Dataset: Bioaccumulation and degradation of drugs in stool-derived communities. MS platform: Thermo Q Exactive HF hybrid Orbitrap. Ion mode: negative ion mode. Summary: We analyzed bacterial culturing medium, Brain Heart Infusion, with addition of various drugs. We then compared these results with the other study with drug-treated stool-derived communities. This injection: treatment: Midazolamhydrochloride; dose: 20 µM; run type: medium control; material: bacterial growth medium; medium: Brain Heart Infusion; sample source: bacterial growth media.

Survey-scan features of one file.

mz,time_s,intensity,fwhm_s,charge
385.070,56,5.6e5,3,-
147.097,56,5.2e5,2,-
140.035,56,4.7e5,5,-
113.988,56,4.2e5,15,-
269.114,56,3.6e5,8,-
223.020,56,3.5e5,4,-
198.023,56,3.5e5,6,-
255.026,56,2.8e5,7,-
152.035,56,2.8e5,4,-
506.233,56,2.8e5,4,-
213.124,56,2.7e5,6,-
238.049,56,2.6e5,2,-
246.098,56,1.7e5,2,-
257.005,56,1.3e5,6,-
80.964,56,4.9e5,5,-
128.071,56,4.5e5,7,-
79.956,56,4.1e5,6,-
114.055,56,3.8e5,12,-
145.050,56,3.0e5,5,-
350.137,56,2.9e5,7,-
362.136,56,2.7e5,2,-
225.088,56,1.6e5,3,-
181.050,57,1.3e6,4,-
330.167,57,1.1e6,4,-
115.020,57,1.1e6,5,-
460.230,57,8.2e5,2,-
316.151,57,5.9e5,3,-
157.011,57,4.3e5,4,-
415.220,57,3.9e5,4,-
175.061,57,3.4e5,6,-
231.967,57,3.2e5,3,-
161.026,57,2.9e5,2,-
132.867,57,2.2e5,3,-
386.114,57,2.1e5,3,-
596.331,57,2.1e5,5,-
453.272,57,1.5e5,10,-
179.056,57,1.6e6,3,-
201.038,57,1.5e6,2,-
353.135,57,1.2e6,4,-
409.246,57,1.1e6,17,1
232.975,57,1.0e6,3,-
366.177,57,9.9e5,3,-
281.099,57,9.6e5,4,-
87.008,57,9.0e5,5,-
156.030,57,7.2e5,3,-
94.994,57,7.1e5,4,-
308.135,57,6.8e5,2,-
99.925,57,4.7e5,4,-
71.013,57,4.6e5,3,-
323.007,57,4.4e5,2,-
278.981,57,4.0e5,4,-
182.118,57,3.2e5,5,-
146.081,57,3.2e5,3,-
201.088,57,2.6e5,3,-
191.014,57,2.1e5,6,-
299.079,57,2.1e5,8,-
426.244,57,2.0e5,5,-
177.041,57,1.8e5,4,-
186.045,58,1.4e6,5,-
316.121,58,1.3e6,4,-
254.080,58,1.0e6,4,-
332.096,58,8.1e5,3,-
160.061,58,7.4e5,4,-
144.991,58,6.6e5,18,-
135.026,58,5.7e5,9,-
207.052,58,4.8e5,3,-
245.085,58,4.7e5,8,-
273.017,58,4.1e5,9,-
315.125,58,3.5e5,4,-
321.167,58,3.2e5,3,-
256.077,58,2.9e5,4,-
318.137,58,2.8e5,2,-
263.125,58,7.3e5,3,-
89.260,58,7.0e5,4,-
290.034,58,6.9e5,4,-
88.788,58,6.6e5,4,-
244.968,58,4.9e5,4,-
92.995,58,4.3e5,7,-
114.024,58,3.1e5,4,-
229.033,58,5.8e5,2,-
358.112,58,2.8e5,3,-
170.082,58,2.2e5,4,-
260.970,59,1.2e6,5,-
302.065,59,4.1e5,6,-
317.099,59,2.1e5,2,-
98.024,59,1.2e6,2,-
211.008,59,4.8e5,12,-
88.039,59,4.5e5,9,-
174.096,59,4.2e5,8,-
395.149,59,4.1e5,3,-
265.093,59,3.4e5,5,-
232.028,59,2.7e5,4,-
313.102,59,2.5e5,4,-
226.995,59,2.4e5,9,-
257.947,60,5.6e5,7,-
260.023,60,3.9e5,4,-
258.008,60,3.1e5,5,-
354.204,60,1.2e6,15,1
392.204,60,8.2e5,4,-
287.958,60,2.2e5,3,-
116.664,61,1.1e6,4,-
472.230,61,5.5e5,6,-
182.118,61,2.6e5,3,-
206.915,61,2.4e5,3,-
273.002,61,4.9e5,5,-
189.040,61,2.2e5,6,-
347.194,61,6.5e5,3,-
271.963,61,5.1e5,4,-
341.087,61,4.0e5,8,-
410.249,61,3.3e5,4,-
295.110,61,2.9e5,6,-
187.941,61,2.7e5,9,-
223.020,61,2.7e5,8,-
100.003,61,2.7e5,11,-
128.996,61,2.6e5,11,-
231.012,62,7.5e5,7,-
235.046,62,7.3e5,4,-
220.065,62,6.4e5,15,-
165.022,62,5.9e5,15,-
209.069,62,5.7e5,7,-
216.087,62,3.2e5,17,-
152.035,62,5.2e5,6,-
345.094,62,4.3e5,5,-
194.988,62,3.1e5,5,-
458.215,62,3.1e5,5,-
269.034,62,2.9e5,4,-
291.008,62,2.0e5,5,-
216.944,63,1.5e6,6,-
128.931,63,9.1e5,7,-
241.010,63,4.6e5,14,-
236.089,63,3.4e5,5,-
185.006,63,2.4e5,8,-
99.925,63,2.3e5,4,-
191.014,63,2.1e5,5,-
390.180,63,3.9e5,6,-
122.975,63,3.1e5,15,-
333.018,63,1.7e5,5,-
501.199,63,4.8e5,3,-
233.154,63,2.4e5,69,-
103.039,63,2.1e5,5,-
399.189,64,1.3e6,3,-
433.176,64,2.8e5,4,-
115.039,64,2.8e5,7,-
227.067,64,2.7e5,5,-
320.099,64,2.6e5,6,-
179.997,64,2.0e5,3,-
337.030,64,1.7e5,6,-
356.048,64,1.5e5,3,-
89.039,64,1.5e6,2,-
226.072,64,1.3e6,6,1
343.151,64,1.2e6,8,1
273.073,64,4.4e5,4,-
453.163,64,3.2e5,3,-
233.084,64,2.1e5,4,-
319.002,64,1.5e5,4,-
301.012,64,1.5e5,4,-
88.788,64,1.5e5,7,-
470.171,65,5.1e5,4,-
325.013,65,3.8e5,5,-
397.034,65,3.1e5,3,-
146.027,65,1.6e5,5,-
369.036,65,1.4e5,3,-
466.230,65,1.4e5,3,-
267.010,65,1.3e5,7,-
244.076,65,1.4e6,7,-
425.241,65,1.3e6,11,1
212.104,65,7.1e5,8,-
215.103,65,5.4e5,7,-
365.097,65,3.5e5,4,-
153.066,65,2.1e5,4,-
566.284,65,2.0e5,5,-
473.166,65,2.0e5,5,-
255.026,65,1.9e5,8,-
212.038,65,1.8e5,3,-
438.200,65,1.8e5,3,-
200.092,65,1.7e5,16,-
243.045,65,1.3e5,4,-
165.066,66,4.1e5,5,-
507.153,66,2.0e5,2,-
272.162,66,1.9e5,6,-
428.167,66,1.9e5,5,-
64.769,66,1.3e5,5,-
519.159,66,7.9e5,3,1
181.098,66,6.3e5,5,-
261.072,66,5.4e5,5,-
226.085,66,4.8e5,5,-
315.120,66,3.0e5,4,-
125.035,66,2.1e5,4,-
261.065,66,1.9e5,6,-
257.006,66,1.6e5,7,-
235.003,66,1.4e5,6,-
487.187,67,1.5e6,4,1
148.062,67,7.2e5,8,-
329.191,67,5.2e5,15,-
293.076,67,3.6e5,5,-
401.204,67,1.7e5,3,-
189.076,67,1.3e5,6,-
260.079,67,1.4e6,5,-
61.987,67,5.9e5,6,-
117.024,67,4.3e5,3,-
475.181,67,2.3e5,4,-
111.008,67,1.9e5,3,-
472.188,67,1.8e5,3,-
167.082,67,1.8e5,6,-
509.169,67,1.4e5,4,-
147.029,68,1.3e6,8,-
283.130,68,2.8e5,12,-
327.029,68,2.3e5,6,-
228.100,68,2.3e5,7,-
263.080,68,2.2e5,5,-
295.052,68,2.1e5,5,-
238.049,68,2.0e5,8,-
161.081,68,1.7e5,8,-
378.162,68,1.6e5,17,-
103.003,69,1.5e6,2,-
168.066,69,1.2e6,7,-
455.215,69,1.2e6,4,1
202.108,69,7.7e5,7,-
101.024,69,6.8e5,9,-
317.135,69,2.2e5,7,-
201.051,69,2.1e5,6,-
568.300,69,1.6e5,5,-
143.034,69,1.6e5,9,-
105.018,69,1.3e5,6,-
367.112,69,1.3e5,5,-
174.077,69,1.3e6,4,1
203.997,69,5.2e5,7,-
290.034,69,3.9e5,6,-
186.077,69,2.6e5,7,-
316.065,69,2.3e5,5,-
248.078,69,1.9e5,9,-
500.216,69,1.5e5,6,-
430.183,69,1.3e5,4,-
227.039,69,4.0e5,5,-
227.094,69,2.3e5,4,-
196.072,69,2.3e5,6,-
527.227,69,2.2e5,11,-
126.055,69,1.4e5,11,-
225.152,70,1.4e5,3,-
150.055,70,1.4e5,8,-
182.093,70,3.7e5,6,-
502.231,70,2.1e5,9,1
169.061,70,1.6e5,6,-
210.088,70,1.4e5,6,-
376.165,71,5.2e5,15,1
230.067,71,4.9e5,8,-
179.038,71,3.6e5,11,-
256.119,71,1.9e5,11,-
326.111,71,1.7e5,7,-
117.055,71,1.5e5,14,-
211.072,71,1.5e6,5,-
157.011,71,1.7e5,13,-
272.125,71,1.5e5,5,-
160.842,71,1.4e5,12,-
175.061,71,6.4e5,12,-
61.987,71,5.1e5,2,-
117.042,71,3.2e5,6,-
80.916,72,9.7e5,2,-
258.092,72,3.4e5,6,-
403.184,72,2.0e5,11,-
273.146,72,1.9e5,10,-
362.111,72,1.6e5,7,-
389.147,72,1.6e5,6,-
424.150,72,1.4e5,16,-
199.072,72,1.3e5,11,-
78.918,72,9.4e5,2,-
213.124,72,6.9e5,17,1
226.120,72,4.4e5,9,-
171.946,72,3.1e5,15,-
310.097,72,2.7e5,8,-
335.092,72,2.3e5,11,-
364.152,72,1.9e5,8,-
164.035,72,1.7e5,9,-
229.083,72,1.3e5,22,-
296.125,73,1.6e5,9,-
130.050,73,7.6e5,2,-
206.013,74,1.9e5,12,-
299.115,74,1.3e6,9,-
204.041,74,1.1e6,6,1
345.121,74,5.5e5,9,-
320.125,74,5.5e5,8,-
131.034,74,2.3e5,9,-
319.946,74,1.7e5,5,-
317.948,74,1.7e5,5,-
239.077,74,2.0e5,5,-
160.051,74,1.5e5,6,-
149.045,75,4.6e5,6,-
89.009,75,2.8e5,3,-
354.046,75,2.2e5,5,-
230.970,75,1.5e5,10,-
102.055,75,1.4e6,2,-
356.044,75,2.0e5,5,-
257.114,76,5.5e5,12,1
195.051,76,2.7e5,5,-
300.119,76,2.2e5,9,-
228.971,76,1.6e5,9,-
333.083,76,1.6e5,8,-
183.113,76,4.8e5,14,-
435.189,76,4.1e5,5,-
311.044,76,2.5e5,7,-
309.046,76,2.3e5,8,-
140.985,76,2.2e5,28,-
321.071,76,1.7e5,8,-
379.041,77,5.7e5,7,1
454.181,77,1.6e5,13,-
100.933,77,9.3e5,19,-
287.004,77,7.4e5,7,1
226.986,77,4.2e5,4,-
224.988,77,3.1e5,5,-
373.173,77,2.7e5,4,-
259.055,77,2.0e5,4,-
444.181,77,1.5e5,13,-
61.987,77,6.0e5,8,-
270.073,77,1.5e5,6,-
177.040,78,6.1e5,14,-
276.120,78,2.2e5,4,-
396.096,78,4.5e5,8,-
421.118,78,3.3e5,11,-
227.168,78,2.9e5,12,-
215.067,78,1.5e5,15,-
289.002,79,7.0e5,7,-
206.789,79,2.5e5,11,-
251.023,79,2.3e5,11,-
198.038,79,1.9e5,6,-
204.791,79,1.8e5,11,-
338.136,79,1.8e5,6,-
285.708,79,1.5e5,9,-
163.006,79,1.3e5,5,-
131.047,79,1.3e5,3,-
116.071,79,1.2e6,23,-
115.920,79,1.1e6,21,-
380.146,79,5.2e5,6,1
394.098,79,4.6e5,9,-
309.028,79,3.2e5,9,-
452.087,79,1.5e5,7,-
275.981,79,1.4e5,6,-
208.786,79,1.3e5,12,-
239.140,79,1.3e5,6,-
182.045,79,5.2e5,8,-
358.162,79,3.3e5,6,-
307.030,79,2.7e5,8,-
297.028,79,2.6e5,6,-
227.039,79,2.5e5,12,-
289.012,79,2.1e5,8,-
261.109,79,1.7e5,4,-
254.103,79,1.6e5,22,-
116.920,79,1.5e5,15,-
229.976,79,1.5e5,6,-
450.189,79,1.4e5,8,-
296.686,80,5.0e5,7,-
331.012,80,4.5e5,7,-
329.014,80,4.2e5,7,-
335.110,80,2.7e5,4,-
287.014,80,1.3e5,9,-
341.016,80,1.3e5,5,-
314.172,80,6.5e5,21,-
204.051,80,5.4e5,8,-
250.057,80,4.9e5,8,-
250.739,80,4.7e5,9,-
252.737,80,3.1e5,9,-
197.093,80,3.0e5,14,-
248.741,80,2.2e5,5,-
292.691,80,1.9e5,8,-
89.009,80,1.9e5,6,-
182.824,80,1.7e5,9,-
113.008,80,1.4e5,3,-
224.763,80,1.4e5,10,-
285.976,81,6.7e5,6,-
294.689,81,4.7e5,8,-
331.655,81,1.9e5,4,-
298.684,81,1.9e5,7,-
375.605,81,1.7e5,6,-
377.603,81,1.6e5,5,-
373.607,81,1.5e5,7,-
341.054,81,1.5e5,7,-
454.084,81,1.3e5,9,-
285.065,81,2.9e5,10,-
281.998,81,1.6e5,6,-
329.658,81,1.6e5,7,-
287.705,81,1.6e5,9,-
212.977,81,1.3e5,4,-
171.041,82,7.0e5,6,-
283.978,82,6.2e5,6,-
239.004,82,5.0e5,4,-
295.030,82,3.4e5,6,-
240.028,82,3.3e5,10,-
250.091,82,3.3e5,10,-
505.168,82,2.2e5,7,-
305.014,82,2.1e5,3,-
222.765,82,2.0e5,10,-
241.002,82,5.7e5,3,-
269.115,82,2.0e5,36,-
196.061,82,1.7e5,9,-
133.043,82,3.0e5,7,-
307.012,82,2.7e5,4,-
507.165,82,1.8e5,7,-
283.996,82,1.5e5,11,-
292.013,82,1.3e5,4,-
133.079,83,9.3e5,2,-
477.199,83,4.8e5,10,1
